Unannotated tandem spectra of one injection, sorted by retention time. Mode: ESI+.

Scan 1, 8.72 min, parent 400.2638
# M/Z, Height
400.2640, 1.00
338.3419, 0.40
339.3478, 0.11
321.3162, 0.11
382.2533, 0.10
115.9595, 0.10
377.0037, 0.07
398.3271, 0.05
234.0719, 0.05
366.9998, 0.05

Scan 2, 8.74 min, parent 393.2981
# M/Z, Height
393.2958, 1.00
379.3162, 0.11
365.2959, 0.09
149.0235, 0.08
182.9482, 0.08
115.0779, 0.07
323.9594, 0.07
348.1824, 0.07
179.1149, 0.07
327.1635, 0.07

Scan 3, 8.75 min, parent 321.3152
# M/Z, Height
321.3192, 1.00
274.8521, 0.86
319.2218, 0.67
163.0788, 0.38
95.0854, 0.33
297.8693, 0.29
303.2998, 0.25
163.1473, 0.23
295.8690, 0.23
277.0802, 0.19

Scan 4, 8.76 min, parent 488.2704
# M/Z, Height
428.2369, 1.00
429.2402, 0.35
430.2386, 0.20
431.2380, 0.09
164.9868, 0.07
410.2705, 0.06
177.1240, 0.06
426.2390, 0.06
150.9366, 0.06
205.0116, 0.06

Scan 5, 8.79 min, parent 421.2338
# M/Z, Height
421.2283, 1.00
419.0850, 0.22
335.1748, 0.21
394.2939, 0.15
321.1499, 0.15
348.8711, 0.12
182.9499, 0.12
108.0469, 0.12
254.1507, 0.12
205.0187, 0.11

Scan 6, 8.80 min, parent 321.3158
# M/Z, Height
319.2215, 1.00
177.1295, 0.53
111.1176, 0.35
274.8523, 0.29
262.9954, 0.29
272.8564, 0.26
205.0229, 0.25
161.0962, 0.25
254.8383, 0.22
243.0555, 0.20

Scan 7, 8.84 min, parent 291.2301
# M/Z, Height
291.2323, 1.00
149.0140, 0.18
208.8819, 0.16
235.0811, 0.13
115.9616, 0.13
150.9322, 0.12
174.9682, 0.12
209.9444, 0.12
245.9770, 0.12
272.2933, 0.11

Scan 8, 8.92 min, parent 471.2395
# M/Z, Height
428.2414, 1.00
471.2431, 0.62
218.9982, 0.54
246.9902, 0.42
359.1145, 0.39
431.2367, 0.35
430.2316, 0.26
469.3856, 0.25
156.9983, 0.21
166.9485, 0.19

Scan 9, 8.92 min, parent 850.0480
# M/Z, Height
807.9977, 1.00
850.0462, 0.18
529.1317, 0.13
809.0145, 0.13
675.9822, 0.12
208.9678, 0.10
664.2914, 0.09
160.0387, 0.09
461.2355, 0.09
99.0824, 0.09

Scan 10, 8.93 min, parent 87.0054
# M/Z, Height
87.0055, 1.00
77.0030, 0.26
78.0008, 0.22
82.9806, 0.10
82.9434, 0.05

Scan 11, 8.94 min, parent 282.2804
# M/Z, Height
282.2831, 1.00
247.2435, 0.52
165.1617, 0.34
265.2506, 0.34
100.0781, 0.33
83.0858, 0.31
123.0823, 0.31
156.0255, 0.30
277.0655, 0.30
240.9954, 0.27

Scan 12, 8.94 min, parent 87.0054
# M/Z, Height
87.0045, 1.00
78.0004, 0.19
82.9808, 0.10

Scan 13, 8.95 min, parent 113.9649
# M/Z, Height
113.9647, 1.00
90.9489, 0.32
91.0023, 0.12
100.9450, 0.10
108.9594, 0.05
91.9999, 0.02
81.9963, 0.02
91.9479, 0.02
102.0109, 0.02
89.9666, 0.01

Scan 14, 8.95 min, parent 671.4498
# M/Z, Height
393.2981, 1.00
394.3001, 0.24
301.1421, 0.17
338.3425, 0.16
297.2399, 0.06
187.0043, 0.04
562.2045, 0.04
471.2528, 0.04
627.6211, 0.04

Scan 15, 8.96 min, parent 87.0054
# M/Z, Height
87.0045, 1.00
75.0028, 0.08
82.9842, 0.06

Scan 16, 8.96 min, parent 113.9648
# M/Z, Height
113.9648, 1.00
90.9491, 0.35
100.9440, 0.09
108.9590, 0.06
97.9699, 0.03
100.0060, 0.03
91.0042, 0.02
104.0169, 0.02
108.0108, 0.02
101.0085, 0.02

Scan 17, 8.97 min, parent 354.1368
# M/Z, Height
331.3033, 1.00
349.1301, 0.61
175.0070, 0.49
313.2896, 0.42
218.9957, 0.40
237.0062, 0.40
338.3409, 0.35
95.0911, 0.28
138.9861, 0.28
147.0833, 0.28

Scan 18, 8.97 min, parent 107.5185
# M/Z, Height
86.0077, 1.00
87.0051, 0.77
95.0135, 0.36
93.0210, 0.34
96.0108, 0.26
97.9523, 0.11
106.0112, 0.10
90.9009, 0.09
104.0184, 0.09
99.0136, 0.09

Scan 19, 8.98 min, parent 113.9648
# M/Z, Height
113.9650, 1.00
90.9488, 0.30
91.0015, 0.06
100.9445, 0.05
108.9594, 0.04
108.0130, 0.04
92.0000, 0.03
91.9525, 0.02
100.0060, 0.02

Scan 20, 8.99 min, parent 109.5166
# M/Z, Height
87.0053, 1.00
96.0107, 0.61
78.0001, 0.24
86.0079, 0.08
105.0154, 0.06
99.0149, 0.06
82.9976, 0.05
95.0125, 0.04

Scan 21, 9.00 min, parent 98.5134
# M/Z, Height
87.0056, 1.00
96.0107, 0.76
77.9999, 0.13
97.0087, 0.09
88.0051, 0.05

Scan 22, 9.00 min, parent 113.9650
# M/Z, Height
113.9650, 1.00
90.9487, 0.38
91.0021, 0.08
108.9599, 0.07
100.9442, 0.06
100.0082, 0.05
92.0010, 0.04
101.0057, 0.04
97.9685, 0.03
101.0238, 0.02

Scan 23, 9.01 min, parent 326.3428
# M/Z, Height
326.3427, 1.00
282.8843, 0.28
172.8593, 0.20
77.0068, 0.14
280.8893, 0.14
208.8803, 0.13
178.9776, 0.12
222.8646, 0.10
218.8708, 0.10
185.0688, 0.10

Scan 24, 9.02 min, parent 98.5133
# M/Z, Height
87.0055, 1.00
96.0104, 0.85
78.0004, 0.16
97.0099, 0.08
95.0129, 0.06

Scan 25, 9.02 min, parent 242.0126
# M/Z, Height
178.9759, 1.00
159.9711, 0.70
160.9662, 0.69
115.9787, 0.64
177.9842, 0.58
231.0255, 0.44
182.9546, 0.36
202.9787, 0.33
132.9685, 0.30
204.0749, 0.30

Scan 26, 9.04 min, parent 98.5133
# M/Z, Height
87.0057, 1.00
96.0106, 0.72
78.0000, 0.18
97.0097, 0.06

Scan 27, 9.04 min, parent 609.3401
# M/Z, Height
609.3390, 1.00
607.3311, 0.10
431.2244, 0.02
205.0138, 0.02
264.1690, 0.02
559.2150, 0.02
538.2334, 0.02
547.1588, 0.02
606.4221, 0.02
217.1270, 0.02

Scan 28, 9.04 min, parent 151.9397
# M/Z, Height
107.9619, 1.00
151.9382, 0.74
132.9302, 0.66
132.9725, 0.47
107.9269, 0.38
89.0634, 0.36
110.9113, 0.35
92.9041, 0.34
142.9644, 0.31
130.0430, 0.28

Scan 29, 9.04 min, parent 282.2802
# M/Z, Height
282.2812, 1.00
265.2643, 0.58
239.2365, 0.56
95.0866, 0.51
107.0864, 0.43
241.9729, 0.37
143.1039, 0.36
177.1670, 0.36
156.9752, 0.34
247.2398, 0.34

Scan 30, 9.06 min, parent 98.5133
# M/Z, Height
87.0058, 1.00
96.0108, 0.71
78.0005, 0.13
97.0117, 0.07
88.0061, 0.05

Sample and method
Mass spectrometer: maXis 4G
Run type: blank
Title: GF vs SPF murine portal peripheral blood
